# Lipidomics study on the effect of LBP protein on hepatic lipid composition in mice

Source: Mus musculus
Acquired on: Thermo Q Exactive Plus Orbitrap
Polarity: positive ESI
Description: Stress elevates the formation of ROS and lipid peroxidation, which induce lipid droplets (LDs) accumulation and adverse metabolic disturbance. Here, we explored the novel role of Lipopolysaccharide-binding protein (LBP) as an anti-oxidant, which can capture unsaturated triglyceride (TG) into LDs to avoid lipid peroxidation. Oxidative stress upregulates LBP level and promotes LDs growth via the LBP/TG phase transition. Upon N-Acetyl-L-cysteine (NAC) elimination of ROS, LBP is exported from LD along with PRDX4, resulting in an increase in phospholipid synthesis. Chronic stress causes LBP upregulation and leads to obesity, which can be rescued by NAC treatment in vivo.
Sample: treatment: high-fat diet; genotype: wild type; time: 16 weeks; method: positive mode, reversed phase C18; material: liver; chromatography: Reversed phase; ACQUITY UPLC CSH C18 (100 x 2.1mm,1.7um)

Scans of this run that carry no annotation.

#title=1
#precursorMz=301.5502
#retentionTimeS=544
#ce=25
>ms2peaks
87.1245 / 82
160.1794 / 100
216.0146 / 89

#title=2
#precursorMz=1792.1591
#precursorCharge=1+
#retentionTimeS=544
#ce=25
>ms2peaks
95.0864 / 4
203.1805 / 5
341.3064 / 40
627.5377 / 100
628.5411 / 12

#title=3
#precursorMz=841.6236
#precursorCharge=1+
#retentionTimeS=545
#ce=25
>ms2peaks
86.0973 / 3
184.0742 / 100
185.0782 / 4
782.5716 / 12
783.5759 / 7

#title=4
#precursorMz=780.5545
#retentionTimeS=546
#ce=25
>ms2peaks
86.0974 / 26
146.9824 / 91
184.0741 / 12
467.2543 / 4
575.5058 / 33
597.4882 / 100
721.4811 / 69
780.5524 / 75

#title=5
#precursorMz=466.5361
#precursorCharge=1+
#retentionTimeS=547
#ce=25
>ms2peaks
116.6289 / 1
466.5366 / 100

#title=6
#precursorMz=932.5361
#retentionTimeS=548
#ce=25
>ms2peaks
286.9915 / 100
287.9948 / 9
305.0029 / 4
341.3066 / 26
627.5378 / 57
654.5593 / 4
671.5045 / 4
812.5250 / 4
834.5058 / 9
932.5364 / 70

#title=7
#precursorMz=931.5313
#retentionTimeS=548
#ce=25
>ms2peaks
286.9913 / 100
305.0023 / 5
485.2063 / 3
654.5554 / 3
931.5324 / 85

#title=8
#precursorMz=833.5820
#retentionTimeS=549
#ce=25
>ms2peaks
86.0974 / 13
87.1008 / 3
146.9824 / 15
184.0742 / 100
185.0772 / 9
628.5332 / 3
647.5033 / 4
648.5081 / 10
649.5103 / 18
650.5143 / 28
773.4998 / 7
774.5064 / 16
833.5833 / 22

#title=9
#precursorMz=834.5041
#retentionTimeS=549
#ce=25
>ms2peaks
86.0974 / 5
120.9668 / 5
167.9806 / 5
184.0742 / 100
207.9991 / 35
373.2112 / 4
487.2236 / 4
552.2491 / 5
627.5374 / 3
649.5187 / 13
834.5010 / 62

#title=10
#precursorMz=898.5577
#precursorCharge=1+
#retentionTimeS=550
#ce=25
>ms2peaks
86.0974 / 17
146.9824 / 26
339.2907 / 6
526.3287 / 3
625.5251 / 8
647.5038 / 100
771.4963 / 55
830.5704 / 96

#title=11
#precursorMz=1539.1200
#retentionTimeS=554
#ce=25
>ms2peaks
86.0973 / 19
86.7257 / 4
146.9824 / 42
198.0898 / 6
575.5054 / 16
576.5090 / 4
597.4874 / 66
598.4910 / 15
721.4804 / 49
722.4843 / 12
780.5537 / 100
781.5575 / 26
1539.1180 / 3

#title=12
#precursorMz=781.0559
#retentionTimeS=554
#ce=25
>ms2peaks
86.0973 / 25
146.9824 / 85
465.2394 / 5
575.5054 / 31
597.4873 / 100
721.4802 / 58

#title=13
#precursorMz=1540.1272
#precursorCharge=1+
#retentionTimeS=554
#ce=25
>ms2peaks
86.0973 / 33
86.7257 / 3
86.8371 / 3
146.9824 / 71
184.0741 / 27
198.0898 / 11
465.2396 / 3
575.5054 / 18
576.5088 / 13
597.4875 / 73
598.4910 / 57
599.4948 / 7
721.4806 / 51
722.4843 / 46
723.4860 / 6
780.5539 / 97
781.5573 / 100
782.5625 / 18
1540.1195 / 4

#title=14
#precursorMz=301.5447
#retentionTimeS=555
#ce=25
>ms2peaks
80.9123 / 96
95.0858 / 100
99.8837 / 89

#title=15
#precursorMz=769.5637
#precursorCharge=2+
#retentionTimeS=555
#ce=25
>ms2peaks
86.0973 / 10
146.9823 / 15
184.0742 / 100
301.5462 / 6
478.3326 / 9
502.3308 / 20
575.5067 / 9
597.4889 / 24
600.5104 / 7
721.4806 / 23
758.5739 / 18
780.5532 / 39

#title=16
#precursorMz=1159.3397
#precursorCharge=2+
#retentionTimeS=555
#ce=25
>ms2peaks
86.0974 / 12
86.7255 / 3
146.9824 / 27
575.5057 / 11
597.4878 / 49
598.4909 / 8
721.4807 / 47
722.4847 / 8
780.5540 / 100
781.5579 / 22
1538.1238 / 5

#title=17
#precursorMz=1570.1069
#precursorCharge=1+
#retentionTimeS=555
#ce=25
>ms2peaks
86.0974 / 6
146.9824 / 6
184.0742 / 100
597.4875 / 8
721.4808 / 6
758.5728 / 23
780.5548 / 10
781.5598 / 4

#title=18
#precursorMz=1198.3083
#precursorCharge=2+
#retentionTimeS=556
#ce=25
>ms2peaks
86.0974 / 26
104.1078 / 6
146.9824 / 43
184.0742 / 23
478.3313 / 12
502.3310 / 33
503.3337 / 6
575.5052 / 21
576.5106 / 6
597.4883 / 62
598.4921 / 17
600.2210 / 6
721.4814 / 49
722.4850 / 16
780.5544 / 100
781.5591 / 35
857.4872 / 6
858.4825 / 6
1198.3180 / 13
1614.0568 / 6
1615.0540 / 11
1616.0469 / 15

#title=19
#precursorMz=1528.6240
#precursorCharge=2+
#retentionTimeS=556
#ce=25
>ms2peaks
86.0973 / 34
184.0742 / 41
198.0898 / 59
478.3311 / 38
479.3344 / 9
502.3311 / 100
503.3348 / 26
575.5046 / 15
597.4857 / 7
721.4785 / 8
758.5724 / 8
772.5876 / 12
780.5485 / 28
781.5503 / 16
1020.7241 / 14
1021.2244 / 10
1036.7885 / 6
1148.3751 / 10
1148.8444 / 45
1149.3352 / 34
1149.8179 / 10
1528.6080 / 20

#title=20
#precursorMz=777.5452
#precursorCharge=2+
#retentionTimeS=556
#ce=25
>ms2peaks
86.0972 / 18
184.0748 / 4
301.5356 / 7
443.2542 / 4
478.2618 / 7
478.3306 / 78
490.2979 / 5
502.3312 / 100
509.3032 / 7
521.3038 / 6
575.5047 / 39
637.4284 / 12
649.4250 / 36
664.2676 / 9
737.4509 / 11
772.5172 / 4
777.5465 / 66
796.5209 / 38
820.5237 / 11
920.5112 / 14
1052.7665 / 24
1076.7667 / 17

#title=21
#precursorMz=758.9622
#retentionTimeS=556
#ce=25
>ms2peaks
86.0974 / 4
184.0741 / 100

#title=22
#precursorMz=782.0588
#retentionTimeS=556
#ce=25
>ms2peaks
86.0974 / 25
87.1006 / 3
146.9824 / 89
147.9858 / 5
575.5051 / 5
576.5091 / 29
597.4881 / 18
598.4909 / 100
721.4810 / 7
722.4841 / 62

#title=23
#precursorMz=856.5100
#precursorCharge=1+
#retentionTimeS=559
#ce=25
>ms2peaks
146.9825 / 4
465.2370 / 6
485.2054 / 13
673.5200 / 9
769.4786 / 100
856.5059 / 18

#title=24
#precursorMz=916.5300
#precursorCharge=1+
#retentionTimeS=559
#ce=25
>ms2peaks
86.0973 / 17
102.1288 / 3
122.9340 / 3
146.9824 / 39
314.0365 / 5
572.2253 / 4
575.5052 / 15
597.4878 / 68
623.5040 / 4
660.2205 / 3
721.4811 / 53
747.4922 / 5
780.5541 / 100
806.5613 / 6

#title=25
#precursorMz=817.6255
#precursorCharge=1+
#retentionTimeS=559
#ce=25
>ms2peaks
86.0973 / 4
184.0741 / 100
628.5403 / 4
758.5730 / 16
759.5707 / 4

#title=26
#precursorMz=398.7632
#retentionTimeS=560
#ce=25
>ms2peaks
76.8766 / 12
86.0973 / 25
230.9849 / 12
248.1786 / 10
319.1953 / 83
337.2053 / 100
346.4021 / 12

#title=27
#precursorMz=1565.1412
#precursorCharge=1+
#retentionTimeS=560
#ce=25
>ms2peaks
86.0974 / 41
89.6167 / 4
146.9824 / 83
184.0736 / 15
198.0902 / 11
465.2408 / 5
575.5054 / 15
597.4875 / 61
598.4894 / 9
601.5217 / 16
602.5167 / 4
623.5042 / 64
624.5034 / 11
721.4791 / 47
722.4822 / 9
747.4978 / 47
748.4940 / 11
780.5538 / 99
781.5581 / 21
806.4033 / 4
806.5705 / 100
807.5748 / 20

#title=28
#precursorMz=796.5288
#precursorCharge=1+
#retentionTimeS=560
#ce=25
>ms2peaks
81.9372 / 3
86.0974 / 33
146.9829 / 7
162.9564 / 92
184.0740 / 46
361.1714 / 3
575.5006 / 8
613.4644 / 10
623.5021 / 4
624.5071 / 6
627.5283 / 4
669.5051 / 3
737.3033 / 3
737.4550 / 100
784.4831 / 8
785.4911 / 11
796.5268 / 61

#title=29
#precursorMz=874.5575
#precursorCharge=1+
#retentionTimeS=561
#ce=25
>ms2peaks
86.0973 / 12
146.9824 / 34
502.3298 / 3
575.5060 / 7
577.5243 / 4
601.5221 / 23
623.5035 / 66
747.4968 / 48
806.5699 / 100

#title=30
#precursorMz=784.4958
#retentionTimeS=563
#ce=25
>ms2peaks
86.0973 / 4
184.0740 / 100

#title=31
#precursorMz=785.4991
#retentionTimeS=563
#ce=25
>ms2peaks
86.0973 / 4
184.0740 / 100
185.0774 / 11

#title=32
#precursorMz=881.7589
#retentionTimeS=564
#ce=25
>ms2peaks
97.9709 / 3
109.1023 / 2
230.0856 / 2
296.8532 / 2
577.5217 / 5
580.5425 / 3
599.5037 / 9
603.5360 / 4
604.5435 / 5
625.5220 / 8
787.3214 / 2
794.4788 / 5
881.7582 / 100

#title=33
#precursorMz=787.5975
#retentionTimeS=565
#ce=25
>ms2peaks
86.0975 / 5
184.0741 / 100
185.0776 / 33
186.0785 / 28
187.0823 / 5
646.4965 / 4

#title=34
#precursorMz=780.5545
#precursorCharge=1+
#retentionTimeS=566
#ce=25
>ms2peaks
86.0974 / 22
146.9824 / 75
465.2420 / 4
575.5054 / 29
597.4876 / 100
721.4807 / 62
780.5514 / 65

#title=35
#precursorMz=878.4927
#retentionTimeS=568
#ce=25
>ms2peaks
81.0708 / 3
83.0864 / 3
90.0534 / 3
95.0863 / 4
109.1018 / 4
167.9801 / 3
265.2529 / 5
463.2224 / 6
528.2494 / 4
577.5213 / 34
578.5245 / 67
579.5330 / 5
603.5379 / 18
604.5406 / 38
605.5461 / 3
791.4586 / 10
810.5047 / 100
878.4882 / 8

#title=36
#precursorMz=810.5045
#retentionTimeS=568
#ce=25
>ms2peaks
86.0973 / 5
184.0741 / 100
185.0775 / 11
186.0783 / 3
810.4969 / 32

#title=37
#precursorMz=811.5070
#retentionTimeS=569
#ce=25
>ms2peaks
86.0974 / 6
184.0742 / 100
185.0776 / 15
186.0786 / 5
811.5016 / 36

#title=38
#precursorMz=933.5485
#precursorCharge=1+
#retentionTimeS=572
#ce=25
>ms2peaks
268.9818 / 3
286.9912 / 100
305.0020 / 6
487.2236 / 4
933.5477 / 91

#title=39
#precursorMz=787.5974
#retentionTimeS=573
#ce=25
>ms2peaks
86.0974 / 6
125.0006 / 3
184.0743 / 100
185.0777 / 34
186.0787 / 25
787.6003 / 9

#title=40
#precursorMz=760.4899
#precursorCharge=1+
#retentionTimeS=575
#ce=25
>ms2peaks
86.0974 / 2
167.9806 / 8
184.0743 / 43
185.0776 / 9
185.9913 / 3
186.0788 / 4
299.0645 / 2
301.2133 / 2
325.2129 / 2
415.2248 / 3
439.2242 / 7
480.2466 / 2
504.2478 / 7
717.4444 / 4
760.4884 / 100

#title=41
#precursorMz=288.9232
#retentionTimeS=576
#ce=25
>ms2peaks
90.9776 / 100
220.9355 / 54

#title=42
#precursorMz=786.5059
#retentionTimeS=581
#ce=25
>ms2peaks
86.0974 / 6
125.0008 / 3
167.9804 / 6
184.0742 / 100
185.0777 / 18
186.0783 / 6
439.2247 / 5
504.2479 / 5
743.4676 / 3
786.5020 / 75

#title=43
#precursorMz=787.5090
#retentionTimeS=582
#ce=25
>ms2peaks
86.0974 / 2
87.1006 / 1
124.9998 / 1
167.9802 / 5
184.0742 / 42
185.0776 / 12
185.9911 / 3
186.0789 / 7
327.2307 / 2
328.2301 / 2
439.2238 / 3
440.2248 / 3
441.2410 / 2
504.2466 / 3
505.2497 / 4
507.2637 / 2
744.4645 / 3
787.5060 / 100

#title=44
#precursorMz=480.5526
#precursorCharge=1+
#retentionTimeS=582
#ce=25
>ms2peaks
120.1332 / 1
120.1430 / 1
480.5522 / 100

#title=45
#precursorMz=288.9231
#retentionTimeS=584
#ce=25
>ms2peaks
90.9776 / 100
220.9356 / 53

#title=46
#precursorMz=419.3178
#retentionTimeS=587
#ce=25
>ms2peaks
76.9652 / 11
85.1023 / 51
90.9776 / 35
91.0482 / 10
128.0056 / 12
149.0237 / 100
228.8040 / 14
282.9070 / 25
300.9156 / 22
350.8896 / 12

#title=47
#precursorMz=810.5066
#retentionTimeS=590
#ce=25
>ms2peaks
86.0974 / 5
184.0742 / 100

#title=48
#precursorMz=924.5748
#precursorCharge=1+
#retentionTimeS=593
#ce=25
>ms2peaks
86.0974 / 14
146.9824 / 22
513.2372 / 3
550.3308 / 3
651.5370 / 11
673.5197 / 100
797.5121 / 61
856.5857 / 81

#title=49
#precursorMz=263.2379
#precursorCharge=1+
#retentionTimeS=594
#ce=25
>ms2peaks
81.0709 / 22
93.0707 / 10
95.0864 / 24
97.1023 / 5
105.0705 / 8
107.0863 / 8
109.1021 / 25
119.0866 / 9
121.1016 / 16
123.1177 / 14
133.1021 / 15
135.1184 / 11
147.1176 / 14
149.1332 / 11
161.1337 / 13
163.1487 / 10
164.9212 / 6
165.1646 / 6
175.1492 / 10
189.1648 / 6
245.2272 / 56
263.2371 / 100

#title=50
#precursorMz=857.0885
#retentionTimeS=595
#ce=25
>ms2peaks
86.0974 / 15
146.9824 / 27
513.2396 / 3
651.5381 / 11
673.5192 / 100
797.5121 / 45

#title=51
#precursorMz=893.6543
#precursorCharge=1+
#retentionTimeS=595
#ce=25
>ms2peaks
86.0974 / 4
184.0742 / 100
185.0779 / 4
834.6047 / 13
835.6036 / 5

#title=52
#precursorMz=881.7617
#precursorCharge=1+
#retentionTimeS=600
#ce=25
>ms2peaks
78.0648 / 2
97.9709 / 3
231.0800 / 2
577.5191 / 7
580.5471 / 3
599.5031 / 9
603.5396 / 4
625.5158 / 6
794.4807 / 5
813.5323 / 11
881.7584 / 100

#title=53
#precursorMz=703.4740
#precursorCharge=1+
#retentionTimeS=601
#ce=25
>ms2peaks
82.3402 / 18
89.0605 / 26
105.5205 / 16
184.0744 / 100
229.2160 / 20

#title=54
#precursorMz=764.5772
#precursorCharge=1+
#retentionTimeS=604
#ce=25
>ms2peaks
102.1285 / 100
164.0093 / 4
184.0746 / 9
623.5064 / 18

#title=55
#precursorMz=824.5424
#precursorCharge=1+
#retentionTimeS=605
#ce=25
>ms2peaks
84.0591 / 3
86.0973 / 13
146.9823 / 49
184.0740 / 5
478.3283 / 6
551.5051 / 25
573.4867 / 45
697.4800 / 50
756.5536 / 100

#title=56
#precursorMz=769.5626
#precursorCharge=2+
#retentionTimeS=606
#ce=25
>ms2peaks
86.0974 / 23
95.0862 / 6
129.7660 / 6
137.1776 / 6
146.9825 / 81
162.9566 / 20
184.0736 / 42
294.5889 / 6
295.3828 / 6
301.5498 / 9
551.5012 / 13
573.4850 / 31
577.5213 / 13
599.5059 / 41
628.5395 / 100
697.4808 / 43
710.4930 / 45
723.4976 / 38
756.5524 / 64
769.5698 / 36
782.5684 / 68
1370.7141 / 7

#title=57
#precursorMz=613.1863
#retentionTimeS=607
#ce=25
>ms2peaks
91.0581 / 22
167.0564 / 19
239.0952 / 30
240.0967 / 23
241.0932 / 18
285.0110 / 17
286.0100 / 17
287.0085 / 20
288.0087 / 11
299.0630 / 22
300.0637 / 22
301.0609 / 22
302.0609 / 11
313.2733 / 17
339.2908 / 14
355.0710 / 34
356.0727 / 76
357.0697 / 100
358.0698 / 93
418.0378 / 12
421.9974 / 13
577.5227 / 25

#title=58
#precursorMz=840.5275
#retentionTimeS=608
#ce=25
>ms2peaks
81.0709 / 5
86.0974 / 13
86.9498 / 4
95.0865 / 4
109.1022 / 4
146.9824 / 40
184.0747 / 3
341.3062 / 4
478.3289 / 3
504.3453 / 4
577.5212 / 17
599.5034 / 52
600.5019 / 3
655.5683 / 72
723.4961 / 46
782.5692 / 100
783.5696 / 4
840.5253 / 4

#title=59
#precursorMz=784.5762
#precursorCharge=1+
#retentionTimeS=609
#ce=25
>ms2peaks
86.0973 / 26
87.1005 / 5
146.9823 / 100
147.9857 / 9
148.9866 / 8
184.0739 / 41
468.2578 / 3
577.5234 / 5
578.5237 / 10
579.5274 / 31
599.5030 / 11
600.5063 / 26
601.5096 / 78
724.4988 / 12
725.5025 / 68
784.5757 / 89

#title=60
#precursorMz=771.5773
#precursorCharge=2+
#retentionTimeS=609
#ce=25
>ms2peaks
86.0972 / 12
146.9822 / 18
184.0739 / 100
478.3327 / 7
504.3461 / 19
577.5215 / 9
599.5037 / 24
723.4953 / 23
760.5864 / 16
771.5870 / 3
782.5684 / 36

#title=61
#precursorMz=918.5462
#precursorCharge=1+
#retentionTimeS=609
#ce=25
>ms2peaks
86.0972 / 14
86.9495 / 3
146.9823 / 41
314.0361 / 5
577.5207 / 19
599.5029 / 53
723.4962 / 46
782.5692 / 100
918.5551 / 5

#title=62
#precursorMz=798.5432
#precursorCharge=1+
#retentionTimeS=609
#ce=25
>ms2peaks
86.0973 / 35
162.9562 / 98
184.0739 / 90
577.5201 / 9
615.4760 / 7
739.4694 / 100
798.5422 / 65

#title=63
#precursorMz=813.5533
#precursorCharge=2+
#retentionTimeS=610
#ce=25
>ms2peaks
86.0973 / 7
146.9824 / 3
184.0741 / 100
185.0775 / 28
186.0785 / 16
599.5045 / 5
628.5408 / 4
723.4972 / 4
782.5701 / 8
844.5403 / 10
